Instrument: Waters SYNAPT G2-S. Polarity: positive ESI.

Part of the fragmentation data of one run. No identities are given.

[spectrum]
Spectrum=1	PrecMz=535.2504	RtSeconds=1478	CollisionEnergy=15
|m/z|Int.|
|---:|---:|
|298.0807|49|
|297.0803|186|
|257.0292|141|
|256.0321|180|
|255.0325|928|
|254.0162|181|
|253.0160|516|
|194.9968|96|
|192.9778|52|
|181.9966|43|
|180.9972|82|
|180.0018|250|
|179.0013|999|

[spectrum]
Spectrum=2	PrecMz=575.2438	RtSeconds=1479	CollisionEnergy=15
|m/z|Int.|
|---:|---:|
|575.2445|999|
|575.2358|404|
|570.3919|97|
|562.2161|101|
|557.6650|101|
|547.6804|129|
|524.4264|115|
|520.9421|136|
|517.2142|129|
|517.1876|115|
|513.0622|101|
|505.1776|334|
|487.0540|163|
|470.3456|125|
|466.8032|156|
|459.6625|125|
|456.1501|195|
|454.4014|97|
|450.4259|97|
|440.4352|122|
|397.7798|170|
|394.7019|136|
|349.2494|150|
|346.2156|115|
|342.0008|167|
|301.2612|129|
|292.1621|101|
|262.8110|156|
|261.2321|191|
|247.0792|170|
|246.0147|101|
|239.9760|125|
|159.8099|108|
|143.9905|122|
|64.9666|142|
|63.9926|97|

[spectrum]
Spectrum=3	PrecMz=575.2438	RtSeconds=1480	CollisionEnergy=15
|m/z|Int.|
|---:|---:|
|575.2419|999|
|565.2360|56|
|541.1752|52|
|534.1795|64|
|517.2010|32|
|514.6533|32|
|514.5435|49|
|503.2303|41|
|498.2961|30|
|489.9601|60|
|486.3891|32|
|486.2123|56|
|481.7144|60|
|441.3213|101|
|437.2070|54|
|425.7778|60|
|418.9408|32|
|397.4775|64|
|397.0066|32|
|378.3069|32|
|361.1922|32|
|358.9671|32|
|336.9833|80|
|301.0733|75|
|299.0559|41|
|260.2854|54|
|256.7323|32|
|238.2944|99|
|225.7843|43|
|142.1598|45|
|131.0827|58|
|110.8803|75|
|76.0556|31|

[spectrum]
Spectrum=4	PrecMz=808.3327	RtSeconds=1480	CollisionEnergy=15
|m/z|Int.|
|---:|---:|
|791.3435|149|
|774.2980|999|
|773.3021|268|
|773.2909|383|
|740.3427|163|
|716.3397|175|
|710.2133|166|
|655.2147|240|
|655.2034|311|
|654.2081|639|
|653.2076|869|
|653.1961|359|
|611.1601|258|
|557.5204|160|
|536.1259|157|
|533.1099|500|
|493.0798|223|
|474.4747|160|
|467.3272|166|
|452.0410|181|
|451.0299|148|
|415.0321|844|
|414.0235|160|
|414.0131|232|
|413.0140|271|
|377.0032|184|
|376.0000|338|
|375.0098|271|
|374.9976|407|
|373.0918|154|
|299.9636|199|
|223.0951|166|
|218.9513|172|
|187.2287|214|
|161.0786|193|
|135.0638|392|

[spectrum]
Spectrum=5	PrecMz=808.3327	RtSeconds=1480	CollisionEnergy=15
|m/z|Int.|
|---:|---:|
|775.2997|342|
|774.2948|864|
|773.2944|658|
|694.6573|117|
|655.2009|320|
|654.2106|502|
|653.2003|981|
|652.1792|123|
|648.3893|152|
|626.1030|149|
|612.1519|161|
|539.8450|155|
|535.1199|283|
|533.1096|190|
|493.0754|269|
|452.0336|225|
|451.0333|371|
|450.0087|140|
|417.0398|206|
|417.0273|116|
|416.0429|128|
|416.0303|570|
|415.0337|357|
|415.0229|340|
|413.0146|415|
|377.0113|184|
|377.0001|286|
|376.0116|140|
|376.0033|425|
|375.0005|999|
|373.9870|117|
|358.9743|122|
|349.0431|216|
|298.9715|278|
|291.3483|120|
|223.0925|333|

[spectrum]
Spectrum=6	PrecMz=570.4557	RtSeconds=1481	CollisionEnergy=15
|m/z|Int.|
|---:|---:|
|544.6060|90|
|541.6376|81|
|535.2536|179|
|517.5305|108|
|492.0492|87|
|485.2755|112|
|477.3317|96|
|462.0597|87|
|456.5376|85|
|371.2283|191|
|365.2644|108|
|315.9226|79|
|302.1532|75|
|298.0820|79|
|298.0766|86|
|297.0844|309|
|297.0755|293|
|295.0588|118|
|275.0376|157|
|271.0245|118|
|257.0322|78|
|256.0367|78|
|256.0312|184|
|255.0339|999|
|254.0171|119|
|253.0156|420|
|249.8820|73|
|225.9274|104|
|221.1902|144|
|220.0563|128|
|180.0068|158|
|179.0010|803|
|145.1012|75|
|133.0847|144|
|106.8679|92|
|103.0645|90|

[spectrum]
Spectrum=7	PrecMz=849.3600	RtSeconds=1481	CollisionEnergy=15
|m/z|Int.|
|---:|---:|
|842.1328|999|
|841.0826|546|
|840.8536|406|
|813.0634|343|
|776.6357|375|
|775.5756|421|
|767.2479|297|
|762.7363|437|
|758.1573|421|
|757.3873|734|
|755.6751|312|
|753.4587|421|
|745.2913|312|
|728.6258|312|
|695.6629|484|
|691.5834|780|
|680.0896|359|
|635.8399|297|
|602.8307|343|
|595.0914|343|
|572.0893|375|
|542.1921|406|
|530.8967|328|
|516.7983|328|
|516.2701|437|
|475.9397|312|
|472.9782|343|
|439.3836|453|
|429.0798|281|
|427.3883|312|
|425.0627|390|
|392.1006|297|
|389.9956|312|
|387.7872|531|
|357.1125|734|
|57.0337|624|

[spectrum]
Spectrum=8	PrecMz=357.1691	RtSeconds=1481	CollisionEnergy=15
|m/z|Int.|
|---:|---:|
|342.9629|596|
|331.2599|288|
|329.0346|538|
|326.9680|365|
|326.9558|490|
|316.9298|749|
|315.0322|288|
|312.9500|346|
|310.0243|307|
|305.0704|346|
|296.9145|653|
|283.0783|442|
|268.2967|557|
|238.1090|788|
|220.1889|442|
|179.0336|288|
|170.1200|307|
|135.0639|288|
|91.0553|999|
|84.0929|480|

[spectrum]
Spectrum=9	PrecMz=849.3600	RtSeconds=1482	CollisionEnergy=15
|m/z|Int.|
|---:|---:|
|841.4936|426|
|836.1349|360|
|834.7219|573|
|831.2968|328|
|831.2728|459|
|824.8625|524|
|750.0938|262|
|720.8052|246|
|669.1415|753|
|654.5457|360|
|609.1047|311|
|603.3607|246|
|595.0867|246|
|578.5209|246|
|576.8331|229|
|554.0414|344|
|551.0370|229|
|493.3515|229|
|451.9546|377|
|451.0068|229|
|445.1168|852|
|284.8821|999|
|226.9640|262|
|135.0612|377|

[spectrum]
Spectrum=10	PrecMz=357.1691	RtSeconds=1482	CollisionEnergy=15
|m/z|Int.|
|---:|---:|
|342.9630|950|
|299.8901|531|
|268.3025|626|
|268.2948|999|
|230.0015|642|
|193.0510|419|
|180.0345|615|
|135.0815|503|
|119.0853|531|
|91.0540|461|

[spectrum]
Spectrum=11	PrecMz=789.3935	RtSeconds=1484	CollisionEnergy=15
|m/z|Int.|
|---:|---:|
|774.2985|350|
|772.5858|283|
|771.3221|250|
|735.2335|300|
|691.1684|433|
|655.2068|999|
|654.2182|300|
|653.2144|250|
|653.1912|316|
|622.4214|316|
|534.1156|516|
|533.1184|266|
|528.9734|233|
|519.3575|266|
|431.0693|316|
|413.0165|350|
|388.9765|233|
|379.4078|350|
|376.9965|266|
|376.0022|266|
|375.0043|649|
|353.2494|300|
|299.9698|283|
|298.9706|366|
|291.3468|433|
|271.3001|316|
|238.0677|316|
|229.1532|266|
|193.1021|333|
|182.1878|350|
|177.1083|549|
|161.0801|616|
|159.1171|433|
|129.0688|682|

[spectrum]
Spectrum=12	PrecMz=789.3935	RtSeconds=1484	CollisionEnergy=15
|m/z|Int.|
|---:|---:|
|777.2996|380|
|774.3100|365|
|773.1797|491|
|701.5276|301|
|697.2597|317|
|654.1984|365|
|653.1918|698|
|536.1358|301|
|536.1151|222|
|493.0884|349|
|493.0773|301|
|452.0378|270|
|445.0738|222|
|433.0405|729|
|416.0397|682|
|415.0267|285|
|413.0144|254|
|411.0013|301|
|372.9908|333|
|372.9792|303|
|327.8597|238|
|314.9638|523|
|299.9715|333|
|298.9682|507|
|284.1343|571|
|243.2337|333|
|223.2072|507|
|223.0971|396|
|197.0799|523|
|183.0607|301|
|173.1515|999|
|136.0674|412|
|135.0625|222|
|121.1464|238|
|121.0482|523|
|119.9925|396|

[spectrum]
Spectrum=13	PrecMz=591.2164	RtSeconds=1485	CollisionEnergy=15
|m/z|Int.|
|---:|---:|
|591.2151|999|
|577.0363|214|
|568.5643|357|
|558.9769|200|
|552.3255|285|
|543.3601|556|
|542.6878|257|
|520.2120|228|
|495.9794|984|
|480.6646|257|
|479.4640|271|
|474.3851|684|
|445.9665|442|
|442.2493|214|
|440.8466|200|
|427.4262|556|
|422.2074|271|
|417.1085|200|
|414.9111|228|
|396.8940|214|
|367.7541|328|
|364.1458|414|
|351.7905|342|
|329.0980|599|
|328.3055|314|
|323.8152|214|
|323.8018|442|
|316.3695|556|
|312.7569|200|
|296.2920|242|
|278.0031|300|
|238.9310|784|
|190.8221|328|
|147.0787|200|
|57.9689|200|

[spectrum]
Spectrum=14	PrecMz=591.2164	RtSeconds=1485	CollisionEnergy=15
|m/z|Int.|
|---:|---:|
|591.2137|999|
|581.2968|142|
|557.2738|108|
|530.0490|85|
|525.7807|108|
|520.5423|91|
|512.1074|119|
|505.3568|108|
|476.7835|85|
|433.0754|102|
|377.4115|91|
|360.1158|182|
|351.2630|165|
|332.9208|102|
|331.2754|250|
|322.3068|97|
|307.7754|409|

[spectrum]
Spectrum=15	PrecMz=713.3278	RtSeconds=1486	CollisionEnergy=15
|m/z|Int.|
|---:|---:|
|655.3074|72|
|644.0943|95|
|593.2449|65|
|566.3184|57|
|528.3828|50|
|511.8307|53|
|504.1127|69|
|491.1600|59|
|476.1566|78|
|475.1626|55|
|456.5238|53|
|394.2943|59|
|371.0612|51|
|358.0818|50|
|357.0826|235|
|356.0698|114|
|356.0619|54|
|355.0661|509|
|353.0484|64|
|341.0438|55|
|318.8820|61|
|316.0355|91|
|315.0364|267|
|315.0220|69|
|314.0187|124|
|313.0224|217|
|313.0170|236|
|252.9864|49|
|241.0089|57|
|240.0096|90|
|240.0008|103|
|239.0043|999|
|177.9498|47|
|170.8314|66|
|163.8740|53|
|54.0225|50|

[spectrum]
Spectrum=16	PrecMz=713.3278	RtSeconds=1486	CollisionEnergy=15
|m/z|Int.|
|---:|---:|
|673.9850|70|
|643.5660|115|
|639.9991|75|
|593.2416|96|
|560.9006|73|
|477.1591|107|
|476.1591|171|
|475.1670|106|
|434.1061|68|
|431.1006|68|
|404.0272|75|
|383.4504|82|
|359.0757|82|
|358.0765|179|
|357.0852|230|
|356.0786|164|
|356.0643|258|
|355.0666|811|
|354.0486|92|
|353.0489|240|
|330.0143|66|
|315.0365|228|
|314.0180|213|
|313.0190|438|
|251.0002|92|
|242.0016|106|
|240.9993|204|
|240.0058|229|
|240.0005|194|
|239.0037|999|
|232.1365|92|
|223.0950|66|
|217.0809|110|
|193.0112|80|
|189.0479|82|
|177.0704|77|

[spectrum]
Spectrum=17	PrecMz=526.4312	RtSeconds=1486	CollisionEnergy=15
|m/z|Int.|
|---:|---:|
|521.1582|110|
|518.3508|323|
|511.3782|121|
|509.4214|127|
|508.4045|162|
|493.3506|445|
|489.5361|115|
|480.4379|179|
|475.3409|147|
|475.3323|102|
|470.3824|121|
|458.3948|92|
|454.3640|156|
|426.3386|92|
|405.0074|167|
|395.2841|139|
|376.2792|98|
|361.1076|92|
|327.2005|999|
|323.0442|323|
|320.3289|121|
|272.9393|98|
|261.3293|104|
|256.9466|92|
|256.9032|266|
|243.0533|115|
|232.0289|110|
|227.1962|127|
|199.0249|519|
|181.0180|135|
|181.0129|367|
|157.1387|248|
|150.9136|103|
|134.1312|231|
|90.0641|115|
|88.0264|119|

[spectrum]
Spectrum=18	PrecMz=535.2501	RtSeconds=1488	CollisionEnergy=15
|m/z|Int.|
|---:|---:|
|528.4767|62|
|336.9827|57|
|298.0791|62|
|297.0789|217|
|257.0300|130|
|256.0322|279|
|256.0163|46|
|255.0320|999|
|254.0202|186|
|254.0135|94|
|253.0159|628|
|194.9959|85|
|192.9815|41|
|180.9977|41|
|180.0027|114|
|179.9972|100|
|179.0010|908|

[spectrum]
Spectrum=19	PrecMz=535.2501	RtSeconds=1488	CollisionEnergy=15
|m/z|Int.|
|---:|---:|
|415.1580|55|
|311.2300|42|
|299.0768|42|
|298.0835|72|
|297.0782|208|
|281.0501|40|
|273.0459|49|
|257.0266|131|
|256.0317|179|
|255.0322|999|
|255.0099|40|
|254.0195|75|
|254.0131|62|
|253.0164|648|
|194.9935|67|
|192.9820|109|
|180.9970|41|
|180.0051|83|
|180.0001|142|
|179.0009|811|

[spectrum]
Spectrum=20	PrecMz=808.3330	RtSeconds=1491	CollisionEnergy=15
|m/z|Int.|
|---:|---:|
|775.2985|246|
|774.3082|210|
|774.2954|134|
|773.2899|279|
|760.9283|88|
|738.1968|88|
|655.2183|113|
|655.1970|204|
|654.2065|153|
|653.2032|986|
|613.1559|85|
|601.1383|99|
|588.5856|80|
|535.1062|125|
|533.1158|200|
|527.1848|81|
|493.0774|199|
|464.1493|91|
|451.0294|120|
|416.0380|197|
|416.0235|132|
|415.0318|370|
|414.0161|244|
|413.0234|235|
|413.0153|293|
|379.9197|91|
|377.0030|111|
|376.0026|332|
|375.0035|999|
|300.9741|82|
|300.9654|118|
|298.9726|124|
|266.1427|133|
|178.9636|99|
|177.1083|83|
|135.0628|212|

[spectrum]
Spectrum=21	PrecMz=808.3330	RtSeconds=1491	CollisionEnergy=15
|m/z|Int.|
|---:|---:|
|776.2952|91|
|775.2980|170|
|774.3011|297|
|774.2889|168|
|773.3060|596|
|773.2843|116|
|655.3030|84|
|655.1998|239|
|654.1992|315|
|653.2031|999|
|612.1663|79|
|611.1614|134|
|597.0975|123|
|573.1779|105|
|537.1183|94|
|496.0794|98|
|494.0907|114|
|493.0809|192|
|491.0654|80|
|451.0307|221|
|431.0244|104|
|417.0281|96|
|416.0292|164|
|415.0336|702|
|413.0213|108|
|413.0117|212|
|404.8577|86|
|376.9943|78|
|376.0022|596|
|374.9996|641|
|298.9781|79|
|298.9705|185|
|223.0938|270|
|161.0786|188|
|135.0629|118|
|101.8607|80|

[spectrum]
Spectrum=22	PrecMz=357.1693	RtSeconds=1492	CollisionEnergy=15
|m/z|Int.|
|---:|---:|
|343.9599|434|
|330.4042|452|
|328.7849|735|
|328.0958|452|
|317.9067|679|
|315.9304|471|
|290.7778|528|
|288.6863|452|
|274.2019|434|
|273.2429|622|
|269.3008|698|
|268.2952|923|
|240.9486|792|
|233.2821|999|
|231.9291|659|
|222.2111|679|
|213.7632|545|
|201.9727|434|
|195.0279|434|
|192.0770|432|
|182.1729|509|
|170.0794|547|
|161.9526|622|
|160.0479|471|
|159.8265|509|
|159.8100|434|
|126.9250|526|
|119.9258|773|
|119.0844|471|
|117.0137|524|
|95.9461|415|
|86.0567|428|
|77.0632|509|
|69.9284|773|
|67.9243|584|
|51.9355|490|

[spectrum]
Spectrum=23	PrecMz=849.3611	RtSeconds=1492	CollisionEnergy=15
|m/z|Int.|
|---:|---:|
|821.9712|442|
|814.6801|704|
|758.4164|802|
|739.1627|672|
|731.6003|459|
|681.5480|606|
|675.6463|459|
|669.7664|459|
|646.3314|655|
|639.5146|475|
|620.7166|426|
|601.8403|459|
|569.4791|442|
|568.5524|393|
|561.2330|606|
|558.0984|426|
|555.0402|442|
|549.8392|442|
|546.3630|426|
|516.4786|540|
|510.6575|720|
|487.0009|672|
|477.2638|557|
|447.9691|475|
|445.1148|672|
|439.2354|393|
|433.9507|442|
|402.9077|540|
|396.7067|426|
|357.3960|475|
|294.3262|934|
|284.3533|573|
|177.1083|802|
|135.0614|999|
|135.0399|737|
|126.8576|426|

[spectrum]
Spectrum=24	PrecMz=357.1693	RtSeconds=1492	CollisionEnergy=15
|m/z|Int.|
|---:|---:|
|316.0135|521|
|293.9563|434|
|293.0821|304|
|282.2753|333|
|280.2934|232|
|269.3020|275|
|268.3057|608|
|219.1637|449|
|214.1553|275|
|194.9744|304|
|192.9783|391|
|185.9818|203|
|179.0005|217|
|177.0733|507|
|149.8898|348|
|135.0638|999|
|132.0913|680|
|91.0552|806|

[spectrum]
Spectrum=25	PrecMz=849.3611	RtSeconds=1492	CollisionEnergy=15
|m/z|Int.|
|---:|---:|
|840.6568|619|
|835.2679|666|
|832.2965|428|
|821.1917|380|
|770.4238|833|
|759.6724|357|
|756.7575|714|
|743.7607|523|
|732.3320|404|
|687.7371|357|
|678.1411|404|
|667.0750|500|
|630.0794|357|
|614.8044|547|
|594.0750|571|
|593.0804|714|
|588.9243|833|
|577.0320|357|
|509.9919|761|
|486.4460|357|
|475.9950|547|
|458.3044|452|
|450.7208|523|
|432.9591|452|
|417.0366|999|
|384.3872|619|
|372.9155|357|
|367.4178|476|
|363.3061|547|
|357.9168|833|
|311.8762|547|
|227.1773|595|
|223.0929|380|
|208.1067|522|
|200.2097|523|
|135.0602|738|

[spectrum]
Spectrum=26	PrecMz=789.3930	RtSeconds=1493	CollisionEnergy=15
|m/z|Int.|
|---:|---:|
|773.5575|898|
|768.4069|415|
|767.8853|443|
|757.0232|372|
|743.4256|329|
|659.0065|315|
|653.2053|973|
|634.9474|458|
|593.2250|429|
|572.7634|358|
|536.1275|486|
|533.3419|329|
|520.8531|529|
|520.7589|343|
|498.8648|572|
|487.2173|558|
|484.5682|558|
|477.3640|343|
|475.0283|415|
|453.0838|300|
|452.0355|315|
|425.9147|586|
|416.0320|443|
|415.0317|744|
|414.0124|400|
|413.0120|873|
|378.0064|300|
|332.3015|415|
|312.0792|586|
|239.0020|329|
|223.0947|999|
|187.1143|329|
|179.0906|386|
|161.0751|529|
|135.0612|830|
|121.0482|429|

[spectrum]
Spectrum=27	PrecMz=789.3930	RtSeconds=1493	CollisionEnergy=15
|m/z|Int.|
|---:|---:|
|789.3864|253|
|779.6974|316|
|775.2999|303|
|774.5634|423|
|773.3183|240|
|773.2959|455|
|773.1439|240|
|757.4777|278|
|711.1396|291|
|676.0980|266|
|655.6447|316|
|655.1855|278|
|654.2106|337|
|653.2062|303|
|653.1896|266|
|635.0023|480|
|602.8779|240|
|573.5071|266|
|534.1016|278|
|533.1006|291|
|493.3894|240|
|493.0666|240|
|451.0249|531|
|427.6833|999|
|413.0117|506|
|375.0014|411|
|372.9863|291|
|370.4214|417|
|355.0716|228|
|301.9628|392|
|299.9731|253|
|267.1755|392|
|223.1533|392|
|153.0746|443|
|145.0471|455|
|133.0862|734|

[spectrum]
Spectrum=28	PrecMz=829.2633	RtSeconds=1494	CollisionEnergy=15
|m/z|Int.|
|---:|---:|
|829.2658|999|
|810.3305|110|
|782.5856|169|
|778.1442|104|
|731.3576|199|
|706.0856|139|
|686.4877|101|
|678.0369|113|
|676.4782|98|
|656.4987|148|
|642.4150|122|
|605.9295|136|
|603.2137|110|
|555.6915|178|
|526.4375|101|
|515.9822|110|
|493.3643|122|
|472.3868|193|
|417.1665|98|
|409.7936|234|
|407.2261|101|
|402.7672|98|
|343.0050|104|
|318.2630|98|
|316.8989|154|
|312.8265|139|
|288.8470|160|
|286.1155|101|
|265.2135|104|
|252.9798|113|
|133.0448|139|
|89.0588|113|
|86.9858|104|
|71.0094|98|
|56.0312|107|
|50.0563|104|

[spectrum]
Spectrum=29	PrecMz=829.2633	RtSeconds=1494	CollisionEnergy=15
|m/z|Int.|
|---:|---:|
|829.2632|999|
|823.1285|71|
|818.1803|95|
|816.9525|82|
|797.5690|146|
|782.3879|78|
|779.0737|85|
|778.3846|112|
|773.4370|71|
|758.9483|82|
|745.4229|95|
|744.7422|92|
|733.9337|88|
|701.1097|71|
|675.5375|78|
|664.9276|88|
|652.3079|109|
|634.4576|102|
|616.3716|85|
|546.4090|78|
|515.2477|116|
|507.8167|184|
|497.2839|78|
|478.5346|75|
|459.2269|82|
|458.4084|92|
|455.5406|85|
|454.1456|68|
|448.5251|71|
|424.8042|78|
|417.0237|71|
|416.0380|68|
|319.0101|78|
|177.1083|109|
|144.8778|88|
|133.0894|105|

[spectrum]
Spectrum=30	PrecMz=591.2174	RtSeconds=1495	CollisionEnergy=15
|m/z|Int.|
|---:|---:|
|591.2196|999|
|588.7277|130|
|570.7839|100|
|555.1235|96|
|534.5494|104|
|533.0637|115|
|467.9101|159|
|454.4340|115|
|453.4840|107|
|446.2156|141|
|438.5359|104|
|435.1138|100|
|426.9322|111|
|402.0541|148|
|399.2162|178|
|392.7724|118|
|377.6527|296|
|343.2875|107|
|329.9606|107|
|308.9551|126|
|289.7599|100|
|283.1953|126|
|267.9870|115|
|263.2035|122|
|249.9262|104|
|249.2966|137|
|242.8935|104|
|236.0033|170|
|235.2058|107|
|198.1103|126|
|171.1071|144|
|161.9834|96|
|160.2077|115|
|107.0119|104|
|89.0680|104|
|77.0558|159|

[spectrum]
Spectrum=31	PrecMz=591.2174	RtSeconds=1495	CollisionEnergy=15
|m/z|Int.|
|---:|---:|
|591.2190|999|
|588.6711|196|
|587.3648|143|
|577.4579|125|
|556.3599|214|
|544.1633|134|
|541.2258|143|
|515.9252|232|
|511.0791|268|
|497.3741|170|
|493.3934|312|
|471.4814|143|
|465.8051|357|
|457.5000|196|
|444.3145|196|
|431.3510|339|
|427.1746|357|
|423.2365|134|
|392.4475|161|
|383.3310|758|
|357.1627|187|
|355.0721|178|
|339.9826|214|
|339.9654|134|
|323.8239|152|
|310.1609|161|
|300.9105|143|
|299.8675|134|
|200.0379|143|
|164.0439|152|
|159.9907|152|
|134.8759|294|

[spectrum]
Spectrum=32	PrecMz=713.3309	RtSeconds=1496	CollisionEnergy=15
|m/z|Int.|
|---:|---:|
|695.9755|76|
|668.8962|90|
|648.1780|71|
|595.2399|97|
|594.2459|80|
|593.2279|137|
|569.6071|159|
|541.6077|76|
|510.6992|78|
|485.0104|99|
|475.1596|127|
|475.1525|129|
|456.1671|71|
|358.0854|114|
|357.0845|479|
|357.0605|249|
|356.0708|71|
|356.0627|73|
|355.0663|739|
|353.0608|138|
|353.0505|171|
|339.1734|78|
|315.0349|180|
|315.0262|155|
|315.0186|81|
|314.0232|175|
|313.0179|360|
|256.9894|69|
|254.9962|68|
|241.0016|277|
|240.0059|169|
|239.0038|999|
|224.1306|145|
|146.1177|78|
|89.0607|85|
|75.9340|83|

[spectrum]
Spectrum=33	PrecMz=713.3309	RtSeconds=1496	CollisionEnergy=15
|m/z|Int.|
|---:|---:|
|663.5870|44|
|594.2330|93|
|578.8461|45|
|505.3023|44|
|477.1574|53|
|475.1698|71|
|475.1618|139|
|473.1517|63|
|431.0923|57|
|402.3287|93|
|382.8987|101|
|359.0805|139|
|358.0859|77|
|357.0809|155|
|357.0661|144|
|356.0692|241|
|355.0669|422|
|344.1595|52|
|319.7060|66|
|316.0404|45|
|315.0317|141|
|314.0197|89|
|313.0204|514|
|298.7166|43|
|240.9996|55|
|240.0035|352|
|239.0047|999|
|103.0408|58|
|88.9361|41|

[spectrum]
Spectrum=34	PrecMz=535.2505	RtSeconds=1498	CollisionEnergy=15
|m/z|Int.|
|---:|---:|
|416.1482|40|
|298.0799|57|
|297.0796|120|
|271.0262|69|
|257.0262|69|
|256.0400|84|
|256.0345|139|
|255.0330|999|
|254.0151|83|
|253.0167|569|
|239.0017|52|
|180.9977|97|
|180.0020|135|
|179.0013|701|

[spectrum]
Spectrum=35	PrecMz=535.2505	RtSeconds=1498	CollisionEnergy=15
|m/z|Int.|
|---:|---:|
|490.8411|52|
|298.0782|75|
|297.0776|185|
|281.0515|48|
|271.0250|60|
|256.0334|324|
|255.0321|966|
|254.0205|133|
|254.0131|109|
|253.0175|553|
|180.9970|76|
|180.0004|222|
|179.0009|999|

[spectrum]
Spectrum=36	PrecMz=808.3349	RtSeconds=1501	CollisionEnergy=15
|m/z|Int.|
|---:|---:|
|775.2944|315|
|774.3016|412|
|773.2983|623|
|656.1962|172|
|655.2163|326|
|654.1964|543|
|653.2166|244|
|653.2003|573|
|613.1586|114|
|611.1572|183|
|535.1221|253|
|533.1061|228|
|493.0865|137|
|493.0751|404|
|491.0670|158|
|451.0305|125|
|441.0179|103|
|416.0306|384|
|415.0343|748|
|413.0236|326|
|413.0093|149|
|412.1310|155|
|378.0012|208|
|377.0010|180|
|376.0054|109|
|375.9988|155|
|375.0027|999|
|372.9868|303|
|299.9662|120|
|298.9781|110|
|298.9705|171|
|223.0955|142|
|197.0789|255|
|177.1085|125|
|145.0488|131|
|135.0614|127|

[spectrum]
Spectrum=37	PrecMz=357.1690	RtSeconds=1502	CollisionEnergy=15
|m/z|Int.|
|---:|---:|
|355.0324|270|
|348.8279|595|
|344.2558|270|
|333.1433|404|
|332.7205|303|
|325.7951|303|
|317.0485|326|
|314.9794|258|
|313.0190|236|
|309.2993|460|
|306.3191|438|
|300.3134|517|
|295.1765|370|
|284.9487|258|
|279.9532|247|
|268.3018|999|
|254.8426|303|
|247.8849|370|
|244.2074|393|
|244.1437|651|
|240.1219|270|
|237.1574|404|
|235.9673|247|
|235.2778|258|
|232.8722|528|
|218.9527|270|
|209.0038|786|
|192.9817|550|
|176.1351|303|
|164.0899|303|
|139.9432|314|
|115.9099|256|
|110.9313|404|
|108.9721|337|
|91.0533|225|
|73.0048|415|

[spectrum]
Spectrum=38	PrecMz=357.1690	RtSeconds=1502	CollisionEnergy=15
|m/z|Int.|
|---:|---:|
|351.2763|89|
|345.1621|144|
|328.9890|122|
|315.9227|83|
|298.9228|94|
|269.3106|78|
|268.3013|999|
|266.7213|150|
|256.0704|78|
|232.1106|216|
|201.2566|83|
|185.2194|144|
|181.0349|122|
|130.9858|89|
|109.9300|139|
|104.0350|200|
|89.0565|105|
|56.9086|83|

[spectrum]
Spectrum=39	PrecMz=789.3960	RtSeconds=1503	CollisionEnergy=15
|m/z|Int.|
|---:|---:|
|773.5505|214|
|773.3018|158|
|748.9407|165|
|730.0840|220|
|727.0987|165|
|714.1617|165|
|693.5894|158|
|666.1707|393|
|657.3020|200|
|653.2012|172|
|643.3349|179|
|626.6676|158|
|623.8220|207|
|619.1963|165|
|607.1119|214|
|603.0536|234|
|568.0767|186|
|564.9089|193|
|519.2231|165|
|505.6158|179|
|494.0912|158|
|478.7076|158|
|421.0771|276|
|416.0379|324|
|415.0298|999|
|376.0054|165|
|374.9983|675|
|365.0345|165|
|305.3313|193|
|265.1463|165|
|245.0575|262|
|177.1106|158|
|172.9532|200|
|144.9593|206|
|133.0871|165|
|65.9648|179|

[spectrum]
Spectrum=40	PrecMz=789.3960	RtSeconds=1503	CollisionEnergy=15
|m/z|Int.|
|---:|---:|
|780.2545|579|
|718.4897|579|
|663.2492|399|
|654.2233|999|
|654.2027|609|
|653.2214|616|
|642.8498|996|
|642.6966|417|
|593.2229|326|
|591.2230|471|
|588.8745|308|
|586.9531|308|
|569.9042|290|
|535.8431|344|
|494.9274|344|
|494.0871|272|
|493.0804|308|
|472.7166|326|
|451.0440|598|
|417.0280|362|
|415.0311|978|
|415.0099|399|
|377.0021|616|
|375.0029|851|
|372.9799|815|
|348.7079|471|
|298.9719|272|
|293.2413|308|
|266.0321|272|
|257.0384|598|
|197.0768|362|
|161.0807|326|
|140.0519|489|
|136.0654|362|
|135.0639|453|
|133.0898|399|
